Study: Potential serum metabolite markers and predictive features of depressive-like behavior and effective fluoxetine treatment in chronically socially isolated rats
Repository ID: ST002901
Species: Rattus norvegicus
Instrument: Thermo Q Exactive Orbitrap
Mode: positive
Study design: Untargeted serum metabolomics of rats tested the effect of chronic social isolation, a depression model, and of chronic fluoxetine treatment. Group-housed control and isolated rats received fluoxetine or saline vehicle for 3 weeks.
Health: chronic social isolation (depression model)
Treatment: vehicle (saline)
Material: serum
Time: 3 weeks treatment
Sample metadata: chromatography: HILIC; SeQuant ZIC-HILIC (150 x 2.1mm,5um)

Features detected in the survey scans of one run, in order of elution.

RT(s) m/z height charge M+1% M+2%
954 128.082 2.7e4 - - -
954 139.123 2.5e4 - - -
954 811.600 2.3e4 - - -
954 236.164 2.2e4 - - -
954 172.108 2.2e4 - - -
958 132.102 1.6e6 - - -
958 114.066 6.4e5 - - -
958 276.155 5.4e5 - - -
958 208.180 1.2e5 - - -
958 89.071 8.0e4 - - -
958 256.299 7.6e4 - - -
958 238.154 7.1e4 - - -
958 298.136 5.8e4 - - -
958 203.223 1.8e4 - - -
961 72.081 3.0e5 - - -
961 298.186 4.7e4 - - -
961 232.112 3.7e4 - - -
961 81.042 3.5e4 - - -
961 228.268 2.9e4 - - -
964 215.125 4.2e4 - - -
964 156.138 4.1e4 - - -
964 148.097 3.7e4 - - -
964 133.063 3.1e4 - - -
964 163.030 2.6e4 - - -
964 210.112 2.3e4 - - -
964 174.081 2.0e4 - - -
964 126.128 2.0e4 - - -
968 164.084 1.3e6 - - -
968 93.045 9.2e5 - - -
968 311.145 5.6e5 - - -
968 111.055 4.7e5 - - -
968 111.068 4.2e5 - - -
968 117.076 3.8e5 - - -
968 112.087 3.0e5 - - -
968 82.052 2.8e5 - - -
968 333.127 2.3e5 1 11 -
968 117.082 2.1e5 - - -
968 160.097 1.5e5 - - -
968 224.051 1.4e5 - - -
968 138.066 1.4e5 - - -
